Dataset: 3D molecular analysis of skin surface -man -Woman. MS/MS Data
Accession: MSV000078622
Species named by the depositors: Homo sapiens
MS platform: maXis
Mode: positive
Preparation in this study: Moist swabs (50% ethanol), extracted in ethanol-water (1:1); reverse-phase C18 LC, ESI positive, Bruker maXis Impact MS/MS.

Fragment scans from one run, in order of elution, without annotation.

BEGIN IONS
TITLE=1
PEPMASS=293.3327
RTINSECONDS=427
291.2244 19
291.1907 17
291.1658 15
291.1457 25
291.0920 18
277.1735 18
275.1960 17
273.2215 20
259.7367 22
255.0917 8
253.1504 22
247.8156 8
239.1255 20
179.0624 20
161.1333 28
160.1307 100
160.1069 14
142.1214 24
119.0894 21
118.0861 26
112.1092 20
103.0890 32
END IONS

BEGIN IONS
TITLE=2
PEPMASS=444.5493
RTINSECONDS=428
442.2779 44
414.3289 30
411.3492 23
400.2383 28
400.1905 25
385.1408 15
383.9234 28
355.7753 14
343.8774 28
342.9519 17
312.2887 92
311.2883 100
308.9746 28
278.1448 33
257.2284 27
211.1107 51
201.0142 11
111.9322 5
END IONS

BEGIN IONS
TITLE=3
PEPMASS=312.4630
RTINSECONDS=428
310.3402 51
307.1375 48
277.2793 85
276.2167 55
267.7016 62
255.0978 51
250.0256 49
235.2396 26
219.2099 62
210.0222 100
209.9616 43
205.1998 80
198.0852 66
182.9762 62
END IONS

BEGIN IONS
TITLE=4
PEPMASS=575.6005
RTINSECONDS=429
573.3057 59
572.8341 66
569.8377 60
559.9441 57
545.6566 66
537.3036 66
496.3813 60
483.9364 62
467.1788 54
464.5032 69
452.7169 81
402.3026 72
309.1632 65
295.9288 57
283.2578 69
281.0992 59
262.9756 60
246.8920 85
162.8069 57
146.0694 75
117.0632 100
114.8988 53
END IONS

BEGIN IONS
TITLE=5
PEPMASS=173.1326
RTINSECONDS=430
166.8380 73
145.0707 84
130.1169 80
114.1556 100
END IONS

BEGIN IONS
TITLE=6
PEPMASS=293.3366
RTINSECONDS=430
291.3122 6
291.2001 30
291.1220 15
274.9018 15
273.2021 15
255.3073 15
220.1003 9
193.8400 13
161.1310 27
160.1279 100
149.0862 2
142.1259 14
137.0923 16
127.0909 17
END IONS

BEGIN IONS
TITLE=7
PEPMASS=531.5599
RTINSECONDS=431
530.0589 60
529.8171 57
529.6696 57
529.3216 100
516.8477 62
515.5954 52
509.0558 46
474.2500 61
471.2561 87
456.4798 59
449.1841 49
429.1118 52
406.6926 46
397.6623 57
347.0242 54
328.0816 52
315.6872 56
190.0960 59
189.1397 54
143.1049 49
133.9788 52
128.0415 55
END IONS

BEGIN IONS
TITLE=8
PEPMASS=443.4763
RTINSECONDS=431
441.3409 44
441.2648 63
441.2072 38
437.8199 42
434.8438 42
426.2272 40
425.3486 37
399.0523 34
398.2577 44
387.1461 53
376.9756 37
371.1108 35
344.1980 100
335.0417 45
333.0452 38
331.2175 33
312.2863 43
311.2936 98
285.2545 63
229.1299 38
191.1922 41
121.0975 44
END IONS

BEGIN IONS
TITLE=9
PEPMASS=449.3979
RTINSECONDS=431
447.3536 22
447.2084 17
446.7920 15
442.5205 15
433.3348 15
371.2976 19
370.3309 20
370.2991 25
369.2949 100
364.1633 18
359.2248 19
353.2982 20
352.1808 20
315.0123 18
303.2681 20
288.9565 18
255.2309 16
248.0156 20
227.1942 18
198.8727 22
151.0777 18
135.0034 14
END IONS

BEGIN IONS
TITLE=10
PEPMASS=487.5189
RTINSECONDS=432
485.2990 53
485.1154 100
479.2729 34
467.8632 44
467.8115 58
466.2248 40
461.2798 36
444.2137 36
426.3879 33
417.1363 56
370.2645 43
356.9358 39
355.3362 42
352.8910 43
352.3156 69
335.9788 34
279.2276 41
236.9762 33
191.2254 39
187.1420 41
160.9639 45
135.1099 40
END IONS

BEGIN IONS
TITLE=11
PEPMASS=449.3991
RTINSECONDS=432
449.3997 8
447.3183 10
447.2678 17
433.3477 11
421.2510 13
409.2089 8
389.3578 6
373.3762 6
371.2986 11
371.1648 11
370.2962 41
370.2300 8
369.3538 9
369.2964 100
351.3937 9
256.8423 13
252.9190 9
242.9249 7
203.1185 14
183.1000 11
87.0945 10
75.0897 11
END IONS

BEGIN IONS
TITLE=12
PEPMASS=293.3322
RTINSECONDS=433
291.1188 35
273.2286 41
230.7927 35
227.9539 39
223.0981 34
187.2346 52
161.1225 49
160.1339 100
152.1535 31
142.1188 53
140.1049 51
101.0744 51
84.9078 42
END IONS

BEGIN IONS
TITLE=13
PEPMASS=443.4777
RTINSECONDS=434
441.7723 93
441.3291 69
440.3055 60
425.3369 76
425.1933 66
400.2025 71
399.1801 72
386.0083 66
377.9079 100
375.7988 83
375.2204 64
371.8822 53
358.2267 55
353.2726 53
325.3020 60
314.2081 57
311.2907 71
248.2511 53
242.1535 72
208.0458 57
175.0089 57
141.0440 59
END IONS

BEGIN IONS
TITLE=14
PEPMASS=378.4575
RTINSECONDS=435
376.7171 91
366.8340 48
343.2908 22
328.7670 47
325.3484 66
321.2411 91
312.2498 58
289.0210 81
264.0513 53
257.0432 48
255.9214 67
251.2761 64
239.2421 89
232.7830 70
223.1486 70
209.0456 63
195.1249 100
193.9038 42
182.7770 41
135.0012 61
END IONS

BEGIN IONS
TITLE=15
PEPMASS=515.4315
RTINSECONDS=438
513.8445 55
513.7903 52
513.3935 57
512.3525 66
512.3035 54
483.3197 49
482.8562 61
482.3578 85
462.2591 51
438.2077 55
435.3756 62
416.2671 56
410.1917 52
392.1624 54
391.1740 55
378.3411 60
363.2605 51
313.2634 50
297.2141 60
289.1497 61
142.9360 100
133.0798 54
END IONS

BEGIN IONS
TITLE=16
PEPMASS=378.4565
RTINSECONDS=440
353.1790 47
331.9209 66
330.3783 40
329.2003 29
296.2637 100
282.6931 56
276.3226 34
271.9179 45
218.0918 24
178.8706 49
153.0680 54
139.0682 46
END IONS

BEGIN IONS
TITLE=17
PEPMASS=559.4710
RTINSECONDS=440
557.3439 93
549.0415 71
495.1722 86
490.1241 71
483.2849 98
467.3126 71
454.5482 68
391.2725 73
383.3154 88
348.2453 73
340.8069 84
323.3096 70
313.2635 91
304.9758 70
300.9237 77
290.9221 77
288.9148 88
277.1203 100
195.1083 66
195.0305 84
184.8896 71
173.0742 70
END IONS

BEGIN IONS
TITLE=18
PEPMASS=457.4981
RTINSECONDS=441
455.4444 63
455.2654 76
454.9689 52
449.8141 78
419.2367 70
397.2628 69
371.1042 56
351.2042 98
339.3286 61
338.3324 69
330.2414 94
327.2217 65
322.9738 52
285.1008 76
273.1699 57
260.9441 78
239.1349 80
231.0683 50
183.1030 81
166.0914 100
146.0890 56
128.9554 74
END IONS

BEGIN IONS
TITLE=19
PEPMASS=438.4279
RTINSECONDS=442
435.2852 74
427.7952 64
427.2974 69
421.3295 95
417.3323 60
400.1912 64
391.1393 79
378.1909 65
373.0387 88
341.3845 67
317.8592 67
305.8631 83
257.2384 60
250.1487 86
245.0639 72
242.2560 69
237.0655 79
230.1347 88
201.9635 98
145.8510 67
141.0560 64
133.0916 100
END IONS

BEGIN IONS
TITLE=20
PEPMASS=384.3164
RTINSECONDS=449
384.3139 43
382.1987 27
374.6930 42
369.3965 23
368.3987 100
365.3081 43
352.3686 48
343.1367 33
341.1785 41
340.6605 25
340.2016 25
338.3386 76
336.6764 55
321.2846 45
316.0170 36
298.9391 22
292.2578 38
272.0660 29
256.1671 37
164.8423 25
128.9577 39
115.0356 40
END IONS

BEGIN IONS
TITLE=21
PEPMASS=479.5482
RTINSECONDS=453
477.2153 71
476.2942 54
443.2795 53
441.3126 53
441.2261 53
435.3512 100
434.9402 51
349.2006 64
339.3101 58
329.3125 61
283.3006 62
283.1787 88
282.2786 54
274.1935 54
239.1348 61
195.1286 62
177.1265 78
177.1053 54
161.1484 59
151.0878 59
151.0267 49
133.0755 83
END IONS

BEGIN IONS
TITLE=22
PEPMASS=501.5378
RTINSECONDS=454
499.3873 60
499.3035 100
467.3087 68
467.2613 95
463.8138 61
463.2483 67
463.2184 58
445.9185 58
441.2248 72
436.2359 61
412.9897 77
395.7252 86
383.7327 56
382.8133 58
368.4561 65
339.7757 70
323.0916 86
309.1987 75
299.8548 89
245.1135 74
199.1201 74
123.9013 79
END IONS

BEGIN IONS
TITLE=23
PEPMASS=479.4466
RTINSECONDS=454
463.3597 67
451.2835 72
443.3633 67
439.3173 73
435.3636 58
421.3168 63
414.3211 60
379.3523 60
378.1286 100
299.2074 84
283.2523 66
283.1606 69
244.9515 63
239.1501 72
232.1947 58
211.0242 64
206.0902 78
171.1165 75
165.1898 81
157.0972 58
133.0754 72
126.9723 81
END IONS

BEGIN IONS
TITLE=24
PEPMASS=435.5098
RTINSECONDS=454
417.3400 48
414.1834 89
407.3277 51
392.1943 75
391.3375 100
365.2394 73
357.8202 76
349.3233 52
285.2745 55
283.2553 53
277.9260 64
248.1697 47
245.1976 55
241.2472 56
240.1513 61
239.1419 55
216.9299 69
191.1052 61
182.0919 56
177.1061 67
124.9957 61
109.0999 64
END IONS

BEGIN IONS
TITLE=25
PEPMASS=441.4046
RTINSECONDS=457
438.4747 93
410.2364 98
407.3357 60
399.2480 70
396.0537 70
382.3073 60
381.2770 63
377.2624 60
373.1652 63
359.2444 60
357.1806 80
315.0024 62
309.2722 82
301.2104 82
295.2178 73
267.1681 65
231.0833 57
185.1279 60
164.9188 100
142.9410 73
108.0900 70
107.0828 58
END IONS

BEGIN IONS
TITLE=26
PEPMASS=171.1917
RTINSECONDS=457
169.0689 100
155.0563 60
128.9508 96
END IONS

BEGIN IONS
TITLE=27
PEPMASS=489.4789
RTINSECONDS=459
487.3434 58
486.3605 51
481.2922 100
478.8159 58
469.3565 63
468.8064 52
461.6690 86
457.3566 68
455.8175 55
437.7622 59
425.2958 73
404.7052 54
391.1977 77
383.1323 51
367.2841 69
342.2521 55
337.7246 54
291.1427 54
233.0322 69
215.0581 69
109.0998 54
75.9578 55
END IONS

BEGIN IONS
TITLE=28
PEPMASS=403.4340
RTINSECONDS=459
401.7564 21
401.3497 30
401.3138 22
401.1942 17
373.7455 12
373.2802 22
358.8520 15
294.9441 18
270.2438 21
264.2197 10
229.9592 23
221.0433 14
172.1348 30
171.1332 100
134.9966 25
121.1436 17
98.0644 22
END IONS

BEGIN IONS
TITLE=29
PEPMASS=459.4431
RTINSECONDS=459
457.3504 100
457.3055 70
457.2786 36
440.4683 21
439.3373 35
438.2952 26
423.2874 36
421.2920 36
407.0985 37
406.4083 39
383.3138 27
346.1838 36
328.2659 8
327.3076 34
327.2212 30
309.0900 36
273.3372 40
241.9615 36
229.0428 34
211.2466 51
195.9096 14
END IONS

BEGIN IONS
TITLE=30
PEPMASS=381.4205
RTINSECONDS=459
379.2746 53
379.1855 71
363.2986 71
362.0708 38
343.2616 31
339.1707 78
338.3320 67
337.1946 64
328.2155 80
314.9964 93
313.2108 84
311.1224 73
293.2005 100
275.9060 64
248.0129 73
226.8888 91
185.0141 78
145.0085 76
139.9779 82
128.9553 38
END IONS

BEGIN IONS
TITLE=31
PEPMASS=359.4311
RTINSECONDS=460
357.2030 23
342.3041 50
341.3472 28
341.3099 31
328.7132 7
322.2193 33
308.9851 46
296.2921 26
293.1222 24
285.2852 32
279.9065 28
273.0775 26
268.2578 35
267.2640 100
230.2853 14
215.1778 7
209.1897 43
END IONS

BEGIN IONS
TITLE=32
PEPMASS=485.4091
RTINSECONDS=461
483.3143 76
483.2186 45
482.7736 37
482.2665 53
479.2213 63
465.2549 56
457.0422 37
444.2687 64
418.9554 60
416.9174 52
405.2982 48
381.3043 48
310.3159 88
265.9661 47
250.9296 47
235.2429 76
227.1438 39
226.9459 55
170.0821 52
154.1359 49
142.9355 100
129.0480 63
END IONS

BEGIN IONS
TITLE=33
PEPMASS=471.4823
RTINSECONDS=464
469.3514 100
469.2851 51
465.8568 35
461.2770 58
460.7216 71
454.7106 32
432.2686 40
409.0331 47
389.0803 49
347.1591 54
336.1294 42
333.1954 71
310.9056 44
309.2791 50
253.2079 47
214.1463 78
207.1403 60
204.0902 72
133.1010 53
99.9535 53
END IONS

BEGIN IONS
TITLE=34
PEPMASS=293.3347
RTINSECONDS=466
277.0512 36
265.1654 30
237.0288 32
213.9743 23
212.0228 22
191.9364 38
161.1341 65
160.1549 31
160.1297 100
134.8929 21
END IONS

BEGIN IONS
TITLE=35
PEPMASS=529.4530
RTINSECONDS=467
527.3088 44
513.3627 51
503.6661 59
488.3642 34
487.3814 60
462.8503 34
454.3366 41
449.3835 48
446.9361 60
428.7585 38
426.7708 43
425.3210 44
391.2336 39
354.0251 40
310.3055 44
305.9882 52
301.0000 63
251.1252 46
239.1513 100
233.1418 43
215.1050 37
150.1794 41
END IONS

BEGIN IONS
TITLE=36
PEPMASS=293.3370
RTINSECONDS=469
291.0955 11
273.2106 40
265.1879 9
253.1853 17
237.1266 11
226.9459 11
221.1855 7
163.1070 15
161.1308 9
160.1285 100
142.1167 16
124.1074 7
102.0311 4
END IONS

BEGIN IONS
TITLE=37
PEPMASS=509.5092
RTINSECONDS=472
507.8047 65
507.3644 61
507.3217 77
506.1738 58
503.4601 56
493.4140 81
455.7495 100
453.3271 58
449.4125 70
355.1075 75
344.1837 84
343.3094 74
333.9250 56
320.2007 60
317.2097 49
311.9477 63
307.1968 93
297.8972 68
280.2294 53
239.2330 70
211.2379 70
177.1052 58
END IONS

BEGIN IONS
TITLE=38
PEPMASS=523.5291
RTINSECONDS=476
521.4602 79
521.3628 95
521.3428 100
521.2001 74
489.3104 75
475.2790 82
451.2798 59
448.1277 62
447.2982 57
445.7383 61
442.3545 59
419.8319 74
416.4872 66
411.2450 62
389.8732 59
361.3977 69
353.3779 75
298.3512 62
267.1164 93
237.9518 74
199.1288 90
193.8904 56
END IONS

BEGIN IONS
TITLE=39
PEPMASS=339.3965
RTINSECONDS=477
337.1116 96
336.7709 24
323.3777 84
291.8732 63
270.8428 61
261.2589 78
244.8549 12
229.7753 51
220.1685 63
202.9797 76
199.1622 76
195.1695 96
190.8350 100
189.1893 57
107.0292 57
91.0513 84
90.9830 76
END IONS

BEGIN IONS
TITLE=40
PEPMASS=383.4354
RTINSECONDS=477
381.2971 100
364.4031 71
360.1840 46
345.8434 50
339.9333 55
339.2110 44
338.3318 52
314.3704 50
308.3384 60
300.1752 59
294.8793 44
279.9165 79
263.0566 54
225.8290 55
224.9776 42
219.0539 44
217.0558 61
214.9648 54
196.9192 61
187.8615 47
136.9481 45
98.8839 42
END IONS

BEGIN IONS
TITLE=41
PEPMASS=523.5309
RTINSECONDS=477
522.0140 75
521.3812 100
513.0737 85
507.9215 59
507.4328 64
483.1231 54
452.8080 92
431.1471 72
421.8600 79
389.3306 75
346.1876 82
329.2834 67
309.7797 79
269.8907 56
268.8881 67
266.1542 77
239.2393 87
211.0934 90
188.1152 61
177.1105 77
173.0664 66
104.9418 61
END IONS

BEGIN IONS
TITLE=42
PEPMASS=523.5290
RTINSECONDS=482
521.4268 79
521.3608 100
521.3087 59
397.1823 73
395.2059 57
381.2953 57
380.9149 78
360.1720 68
353.0140 51
339.8484 49
331.3225 83
308.9217 75
287.1463 52
272.9718 76
263.1401 51
250.9889 67
242.8038 62
242.1066 59
239.9534 57
199.1337 76
186.0817 60
166.9511 59
END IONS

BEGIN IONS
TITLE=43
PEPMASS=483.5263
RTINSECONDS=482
481.3729 28
481.2687 84
480.7591 41
480.2444 35
465.4813 42
452.8225 43
449.7790 27
445.3799 32
444.2761 26
443.3003 54
443.2879 43
443.2588 100
440.9481 21
434.7235 33
416.2625 27
381.3694 40
381.1790 37
378.2942 55
300.8093 55
217.1023 39
187.0030 49
136.0063 52
END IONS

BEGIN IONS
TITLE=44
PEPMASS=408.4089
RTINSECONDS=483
406.3240 59
405.0535 19
387.2837 59
355.2237 58
343.9291 55
337.8087 38
270.9728 100
261.1237 57
259.0859 35
184.8896 57
152.0922 25
131.0835 22
END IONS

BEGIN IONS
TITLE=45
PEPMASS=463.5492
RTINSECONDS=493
461.1086 40
420.3728 41
419.3716 85
415.8446 40
415.3619 47
397.9164 43
397.3130 53
379.1307 41
369.1891 41
347.8774 47
312.2989 40
290.0095 40
270.2893 43
269.2761 41
239.1444 100
236.8045 41
195.1235 59
177.1095 45
133.0793 54
125.0577 50
123.9121 39
111.1293 50
END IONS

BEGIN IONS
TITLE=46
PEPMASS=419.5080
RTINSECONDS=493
417.3677 33
417.2904 25
376.3617 32
358.9195 27
357.3407 33
353.2722 24
331.3226 33
314.3277 28
294.8037 23
255.2628 22
236.9270 38
225.2639 29
195.1205 100
179.1233 35
177.1102 42
172.2190 24
170.1934 24
133.0775 69
129.9853 28
117.0911 32
107.0723 45
103.0706 39
END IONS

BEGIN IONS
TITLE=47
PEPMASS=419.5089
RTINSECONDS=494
417.3560 59
384.2043 89
383.0195 70
375.3538 70
372.8998 77
359.0708 59
337.3518 59
309.7691 54
293.9676 68
280.9528 91
264.8184 59
233.1051 68
196.9890 79
196.1297 55
195.1171 61
190.9560 62
189.2276 91
183.2132 66
177.1105 82
153.1591 54
151.0934 100
133.0823 68
END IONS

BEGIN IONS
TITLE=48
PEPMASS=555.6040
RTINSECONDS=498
555.5990 17
553.9352 51
553.3585 100
552.8773 44
552.5592 23
546.6954 37
521.4923 34
518.3300 41
494.3015 39
493.0900 26
487.0992 26
486.3134 53
485.2345 37
459.0273 49
451.7324 28
430.9042 35
404.0219 35
359.0225 45
354.0030 36
289.2045 41
217.2029 51
186.8840 35
END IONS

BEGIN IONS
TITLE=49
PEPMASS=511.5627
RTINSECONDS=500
510.0184 62
509.3398 65
509.2689 65
508.3481 68
508.0341 63
493.3945 63
472.3811 76
471.8104 100
449.7844 83
429.2655 68
409.9304 65
370.8895 60
359.8785 62
357.1545 63
322.2411 62
308.9610 63
270.3259 73
262.8955 73
261.1241 63
217.1938 75
213.1164 84
175.0749 83
END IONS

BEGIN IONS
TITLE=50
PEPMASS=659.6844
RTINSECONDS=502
657.7182 91
657.5855 100
657.3964 80
606.0937 74
527.3011 69
499.3924 63
475.3349 75
470.3806 75
457.8465 65
406.9543 68
404.8656 65
380.7721 94
343.0516 65
317.8943 65
294.6812 68
275.1729 78
257.1169 86
245.0667 88
226.9488 69
145.9639 85
133.0846 86
118.9721 71
END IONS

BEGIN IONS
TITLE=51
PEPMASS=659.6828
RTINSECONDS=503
657.9177 100
657.4203 73
656.5710 76
653.4289 71
650.7410 100
625.3896 84
624.9369 90
616.8600 73
597.8339 92
503.3270 73
454.8840 71
452.9466 82
396.4066 76
389.2997 84
353.2768 67
328.3421 71
316.0029 94
309.9902 96
309.2724 76
307.2426 88
296.9848 69
235.0721 71
END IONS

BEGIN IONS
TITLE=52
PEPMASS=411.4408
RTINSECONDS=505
373.2039 55
371.1540 86
366.3738 86
354.2835 45
329.2441 26
324.1442 74
323.2170 55
315.1721 64
315.1439 64
311.2948 100
216.9183 71
208.9453 95
190.0828 57
END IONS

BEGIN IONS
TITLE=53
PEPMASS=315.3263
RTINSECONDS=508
313.2813 52
313.2390 34
313.2063 88
299.0662 49
287.3358 51
270.8724 39
134.9990 100
128.1296 29
END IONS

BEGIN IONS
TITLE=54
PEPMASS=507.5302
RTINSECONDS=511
505.3911 34
505.3419 32
505.2614 33
470.0138 38
465.2719 31
438.2331 44
437.2297 38
433.7376 49
367.1509 50
346.3988 41
342.1861 47
334.8567 36
325.8443 33
307.1971 37
270.9641 100
243.1144 31
230.0349 48
226.1432 38
225.1031 46
152.0408 34
145.1237 52
121.9554 51
END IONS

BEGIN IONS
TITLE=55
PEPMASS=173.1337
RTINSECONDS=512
171.0620 100
160.1146 98
END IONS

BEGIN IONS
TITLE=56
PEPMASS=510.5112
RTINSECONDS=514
508.8637 39
508.3781 43
508.3394 100
507.8922 40
507.8625 31
507.3252 55
474.3028 29
468.8022 29
467.3418 45
449.7980 30
440.9718 27
425.1647 31
381.2941 30
378.1478 30
374.2228 27
355.9668 29
301.7113 30
301.2138 34
270.9759 43
254.1390 32
243.1671 30
165.1590 29
END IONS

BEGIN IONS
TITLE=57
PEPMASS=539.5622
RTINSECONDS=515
537.6012 79
536.6182 73
535.7327 84
509.2812 57
507.8094 59
503.4157 52
496.8919 60
479.2690 51
474.9634 52
444.8517 48
411.3419 65
406.9461 46
404.9215 55
401.9600 47
393.3614 55
393.3329 58
377.9157 45
370.9121 47
270.9778 100
265.9660 45
238.9839 59
192.1705 55
END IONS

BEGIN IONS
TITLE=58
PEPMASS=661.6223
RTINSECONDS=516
659.4221 49
658.4296 100
658.3622 48
658.2397 48
647.8968 48
645.5336 86
636.0440 61
596.7205 54
491.3726 51
457.8556 54
365.1714 71
332.8394 49
325.2703 48
321.1599 46
319.2301 56
309.2768 52
270.9874 64
263.2540 57
252.8658 46
248.1951 52
237.9641 54
233.1055 63
END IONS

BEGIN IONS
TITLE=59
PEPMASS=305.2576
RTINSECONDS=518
303.1447 100
155.1161 12
110.9997 42
END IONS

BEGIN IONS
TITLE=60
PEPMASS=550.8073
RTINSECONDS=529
548.6179 27
548.4967 32
548.3735 42
547.3695 26
516.2837 30
491.2574 26
433.7377 24
363.2268 38
362.9387 35
360.3882 27
345.9102 23
313.0209 32
303.9137 24
299.3457 23
298.3476 100
296.3575 31
296.3271 31
279.1548 31
270.9904 29
231.9493 26
207.1028 25
170.1912 33
END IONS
